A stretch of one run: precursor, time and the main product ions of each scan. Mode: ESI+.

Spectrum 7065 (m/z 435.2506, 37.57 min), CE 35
245.186:8 337.301:27 416.938:100

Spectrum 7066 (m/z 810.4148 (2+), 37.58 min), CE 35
308.220:5 666.055:20 679.753:44 680.641:55 722.348:10 723.095:13 728.119:6 736.386:100 737.137:94 788.050:23 788.903:5 792.991:8 793.707:4 801.726:21 994.394:6 1065.396:14 1066.467:6 1164.475:26 1165.439:18 1166.484:8 1221.567:13 1222.520:8

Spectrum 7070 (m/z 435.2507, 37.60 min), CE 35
245.198:7 263.302:12 337.253:31 416.959:100

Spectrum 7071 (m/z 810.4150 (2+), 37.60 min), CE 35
308.175:5 666.099:19 666.963:4 680.076:82 681.034:17 722.791:25 727.709:5 728.548:5 736.390:100 737.105:83 787.817:11 788.556:16 793.275:12 801.730:21 994.364:6 1065.554:11 1066.411:8 1164.431:32 1165.471:17 1166.503:6 1221.508:12 1222.537:9

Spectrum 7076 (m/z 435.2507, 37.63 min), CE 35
263.270:16 337.277:36 416.416:24 417.065:100

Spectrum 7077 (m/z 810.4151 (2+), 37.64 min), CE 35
666.034:18 666.954:4 679.777:40 680.627:46 722.637:21 723.496:5 727.760:7 736.297:87 737.062:100 787.948:18 788.591:12 792.695:5 793.646:8 801.831:19 994.441:7 1065.432:11 1066.452:6 1164.440:28 1165.539:18 1166.484:6 1221.521:12 1222.427:9

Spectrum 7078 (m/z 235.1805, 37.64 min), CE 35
86.042:100 87.031:5

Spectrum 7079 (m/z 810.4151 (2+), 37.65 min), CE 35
665.819:7 666.572:15 679.838:25 680.517:53 722.353:7 723.102:15 736.325:43 737.029:100 788.224:19 788.929:6 793.635:8 802.060:62 802.987:6 994.417:6 995.396:4 1065.402:9 1066.473:8 1164.427:18 1165.499:22 1166.530:5 1221.528:8 1222.540:9

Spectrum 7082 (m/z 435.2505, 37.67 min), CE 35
245.228:7 263.203:12 337.229:31 416.955:100

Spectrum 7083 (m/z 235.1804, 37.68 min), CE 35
86.054:100 87.065:5

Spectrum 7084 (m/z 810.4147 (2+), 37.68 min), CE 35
665.902:8 666.582:11 680.321:65 722.761:14 723.472:5 736.357:31 737.013:100 788.297:17 789.013:6 793.691:5 801.826:26 802.472:42 1065.430:6 1066.405:8 1164.392:15 1165.428:22 1166.528:7 1221.470:7 1222.546:11

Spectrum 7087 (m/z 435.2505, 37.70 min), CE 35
263.234:14 337.215:42 416.490:30 417.094:100

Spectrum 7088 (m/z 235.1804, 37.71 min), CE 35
86.062:100 87.087:6

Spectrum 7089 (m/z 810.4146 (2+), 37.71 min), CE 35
666.129:16 667.075:4 679.754:19 680.517:50 722.430:5 723.064:14 736.281:29 737.036:100 788.231:16 788.933:7 793.233:4 794.000:5 801.561:8 802.234:52 994.522:4 1065.428:7 1066.418:8 1164.460:17 1165.420:20 1166.503:6 1221.520:7 1222.557:10

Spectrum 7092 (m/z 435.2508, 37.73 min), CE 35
245.178:7 263.304:10 337.206:33 416.942:100

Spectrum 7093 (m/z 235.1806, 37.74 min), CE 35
86.022:100 87.118:6

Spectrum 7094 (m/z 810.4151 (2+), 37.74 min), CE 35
666.262:15 666.947:5 679.805:17 680.502:53 722.782:14 723.518:4 736.754:100 737.556:25 787.843:4 788.543:13 793.642:6 802.176:53 803.117:7 1065.388:6 1066.470:6 1164.471:13 1165.499:22 1166.615:6 1221.499:6 1222.515:9

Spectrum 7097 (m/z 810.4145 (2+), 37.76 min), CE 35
665.881:14 666.609:11 680.051:97 681.037:20 722.668:22 727.728:7 728.558:6 736.271:100 737.029:98 738.064:7 788.021:25 788.962:8 793.559:13 801.436:8 802.041:19 994.362:7 1065.354:14 1066.494:8 1164.521:36 1165.522:21 1221.460:14 1222.502:8

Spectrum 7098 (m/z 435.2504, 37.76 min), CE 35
245.223:9 263.272:13 337.243:38 416.397:17 417.100:100

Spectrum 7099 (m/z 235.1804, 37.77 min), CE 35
86.058:100 87.084:6

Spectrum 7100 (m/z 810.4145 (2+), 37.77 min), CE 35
666.153:14 679.792:21 680.571:44 722.701:16 736.617:100 737.466:21 788.206:15 788.976:6 793.153:4 793.999:4 801.807:28 802.488:33 1065.441:8 1066.465:6 1164.486:17 1165.418:18 1166.464:5 1221.500:7 1222.573:7

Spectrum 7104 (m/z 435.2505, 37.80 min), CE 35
245.209:9 263.165:14 337.290:34 416.383:13 417.039:100

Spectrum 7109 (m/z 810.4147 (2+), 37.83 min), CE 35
665.831:7 666.532:9 680.110:52 681.125:8 722.601:13 728.077:5 736.606:100 737.581:16 787.886:7 788.651:9 793.099:5 801.727:14 1065.461:8 1066.506:4 1164.486:19 1165.550:11 1221.487:7 1222.495:5

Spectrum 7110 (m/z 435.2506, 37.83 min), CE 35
245.203:9 263.220:15 337.333:36 416.407:15 417.086:100

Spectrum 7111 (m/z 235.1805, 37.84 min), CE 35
86.089:100 87.062:57 166.170:17

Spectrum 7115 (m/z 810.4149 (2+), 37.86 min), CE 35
308.215:5 665.824:13 666.560:12 679.810:46 680.488:48 722.382:10 723.095:13 727.729:5 736.384:100 737.122:82 788.041:22 789.070:5 793.606:10 801.734:19 994.384:6 1065.460:13 1066.412:8 1164.452:30 1165.487:15 1166.517:6 1221.501:12 1222.546:6

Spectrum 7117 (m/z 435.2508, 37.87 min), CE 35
245.216:12 263.278:21 337.240:60 416.988:100

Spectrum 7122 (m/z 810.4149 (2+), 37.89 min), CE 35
666.113:17 680.092:53 681.069:9 722.646:14 728.138:5 736.601:100 737.560:24 788.085:16 793.594:6 801.841:17 994.422:4 1065.467:7 1066.492:4 1164.569:21 1165.551:11 1166.475:5 1221.508:9 1222.550:6

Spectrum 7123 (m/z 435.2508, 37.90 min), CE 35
245.228:12 263.187:20 337.261:53 416.993:100

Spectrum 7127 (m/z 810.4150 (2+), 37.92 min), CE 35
666.096:12 680.088:51 681.056:10 722.611:12 727.729:5 736.606:100 737.585:18 788.070:15 789.013:4 793.099:6 794.009:4 801.756:14 1065.379:8 1066.522:6 1164.442:20 1165.519:12 1221.510:8 1222.531:5

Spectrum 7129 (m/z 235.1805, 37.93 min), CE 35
86.065:100 87.076:56 166.101:19

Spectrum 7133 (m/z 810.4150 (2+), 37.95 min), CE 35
666.158:12 680.018:45 681.042:10 722.625:13 728.074:5 736.596:100 737.601:17 787.876:9 788.577:8 793.948:5 801.945:10 994.380:4 1065.401:8 1066.432:5 1164.429:18 1165.506:11 1166.559:4 1221.510:9 1222.511:5

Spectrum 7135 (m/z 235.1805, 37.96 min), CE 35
86.059:100 87.078:50 166.182:15

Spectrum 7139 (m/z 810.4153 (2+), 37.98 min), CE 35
665.787:12 666.568:14 679.874:52 680.565:48 722.357:12 723.218:13 727.682:7 736.330:91 737.048:100 737.980:9 788.136:26 788.977:6 793.115:10 794.020:6 801.760:21 994.501:7 1065.412:14 1066.430:9 1164.432:34 1165.478:20 1221.523:14 1222.534:10

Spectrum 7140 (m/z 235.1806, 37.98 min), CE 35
86.021:100 87.112:6

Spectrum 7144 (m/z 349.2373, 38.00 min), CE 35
257.239:10 275.264:100 276.261:14 293.238:32 294.242:4

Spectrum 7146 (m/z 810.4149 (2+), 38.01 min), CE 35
666.155:22 680.114:82 681.058:14 722.582:21 723.714:6 728.047:6 736.351:100 737.071:84 737.942:5 788.054:19 789.009:6 793.174:9 794.048:5 801.775:22 994.469:7 1065.416:14 1066.481:8 1164.491:33 1165.541:19 1166.454:6 1221.487:14 1222.602:9

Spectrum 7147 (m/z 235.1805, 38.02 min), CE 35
86.075:100 87.069:57 166.101:17

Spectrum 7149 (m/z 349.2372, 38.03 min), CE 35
257.177:11 275.229:100 276.224:16 293.181:34 294.217:5

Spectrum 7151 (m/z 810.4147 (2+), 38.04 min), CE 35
665.863:10 666.552:7 680.071:50 681.116:11 722.411:10 723.104:7 736.552:100 737.550:22 787.878:9 788.540:8 793.060:6 794.003:4 801.758:13 994.357:5 1065.401:8 1066.501:4 1164.406:18 1165.469:12 1166.474:4 1221.437:8 1222.469:6

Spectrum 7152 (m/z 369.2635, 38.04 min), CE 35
149.196:6 161.049:5 165.145:6 179.205:7 241.268:7 259.208:12 277.233:100 278.290:14 295.195:22 351.269:50 352.293:8

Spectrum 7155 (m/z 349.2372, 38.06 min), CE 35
257.180:11 275.194:100 276.191:19 293.218:37 294.199:6

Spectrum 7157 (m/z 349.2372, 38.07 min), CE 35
257.232:10 275.229:100 276.265:20 293.246:36 294.237:5

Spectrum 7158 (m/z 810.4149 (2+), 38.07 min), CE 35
666.046:21 667.083:8 679.761:46 680.592:52 722.638:22 727.543:4 728.411:5 736.273:81 737.018:100 738.021:8 788.268:29 793.222:13 801.866:24 994.467:7 1065.464:13 1066.405:7 1164.467:32 1165.463:18 1166.542:6 1221.539:13 1222.501:9

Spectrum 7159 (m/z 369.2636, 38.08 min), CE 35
151.074:4 165.158:6 179.211:6 241.176:7 259.254:12 277.181:100 295.198:24 351.202:51

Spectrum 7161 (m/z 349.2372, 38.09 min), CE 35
257.244:11 275.232:100 276.275:14 293.227:33 294.300:4

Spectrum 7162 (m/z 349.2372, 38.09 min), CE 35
257.191:10 275.234:100 276.248:19 293.177:38 294.195:7

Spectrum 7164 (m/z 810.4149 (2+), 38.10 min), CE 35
665.883:8 666.602:8 680.043:50 681.051:11 722.639:15 723.524:4 736.564:100 737.542:21 788.077:15 793.651:6 801.354:4 802.028:13 994.356:4 1065.414:8 1066.432:5 1164.493:19 1165.495:12 1221.438:8 1222.547:5

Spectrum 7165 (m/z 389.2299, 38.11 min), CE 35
315.125:100 332.976:9 335.311:10 349.317:7 350.363:4 370.723:10 371.368:27

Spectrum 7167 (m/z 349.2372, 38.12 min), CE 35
257.227:11 275.199:100 276.195:15 293.234:33 294.169:5

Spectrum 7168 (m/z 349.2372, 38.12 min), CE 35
257.218:10 275.211:100 276.216:21 293.192:38 294.163:7

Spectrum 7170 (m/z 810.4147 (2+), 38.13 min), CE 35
666.129:19 667.104:5 680.125:80 681.074:13 722.687:19 723.569:5 727.715:5 736.387:100 737.123:91 787.868:14 788.562:13 793.163:10 794.109:6 801.778:16 994.411:7 1065.493:12 1066.553:6 1164.463:29 1165.542:18 1166.508:5 1221.511:12 1222.510:8

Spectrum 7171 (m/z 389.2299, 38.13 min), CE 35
315.235:100 349.096:4 368.903:4 371.117:31

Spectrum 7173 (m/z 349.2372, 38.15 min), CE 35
257.251:12 275.231:100 276.315:17 293.221:35 294.274:5

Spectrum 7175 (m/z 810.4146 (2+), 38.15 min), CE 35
666.102:20 680.104:78 681.104:14 722.606:20 723.623:4 727.743:6 736.342:100 737.092:85 737.998:5 787.850:15 788.600:13 793.229:10 801.758:19 994.414:6 1065.353:11 1066.464:7 1164.414:29 1165.532:17 1166.520:6 1221.449:12 1222.494:8

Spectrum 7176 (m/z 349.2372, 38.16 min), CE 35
257.242:10 275.239:100 276.242:19 293.248:38 294.232:6

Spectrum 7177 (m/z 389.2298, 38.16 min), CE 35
313.191:5 315.309:100 333.356:5 367.236:5 371.192:39 372.029:6

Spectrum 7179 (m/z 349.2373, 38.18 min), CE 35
257.251:11 275.190:100 276.203:16 293.235:35 294.193:5

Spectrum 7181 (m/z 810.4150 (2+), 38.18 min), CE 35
665.836:13 666.599:12 680.080:86 681.128:14 722.586:23 723.514:5 727.694:5 736.345:100 736.956:66 737.568:30 788.094:28 789.124:7 793.635:13 801.883:21 994.464:6 1065.428:15 1066.431:8 1164.429:34 1165.499:17 1166.504:6 1221.510:13 1222.556:9

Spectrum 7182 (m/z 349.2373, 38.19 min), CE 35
257.190:11 275.219:100 276.255:18 293.211:33 294.176:7

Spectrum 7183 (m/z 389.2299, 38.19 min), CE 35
315.217:100 333.107:5 371.263:30

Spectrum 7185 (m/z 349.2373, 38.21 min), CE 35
257.165:11 275.234:100 276.204:15 293.199:35

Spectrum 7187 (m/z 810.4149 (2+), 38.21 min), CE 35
666.005:12 667.015:4 679.793:27 680.545:30 722.612:13 723.676:4 727.750:6 736.597:100 737.576:18 787.751:7 788.585:11 793.225:5 801.759:12 994.383:5 1065.452:7 1066.390:4 1164.487:18 1165.563:11 1166.534:4 1221.590:9 1222.573:5

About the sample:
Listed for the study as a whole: Jatropha curcas, blank sample
Mass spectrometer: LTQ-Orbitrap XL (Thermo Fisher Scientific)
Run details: isolate: KDRI2022_SE15_JC0002; tissue: fruit; organism: Jatropha curcas
Study: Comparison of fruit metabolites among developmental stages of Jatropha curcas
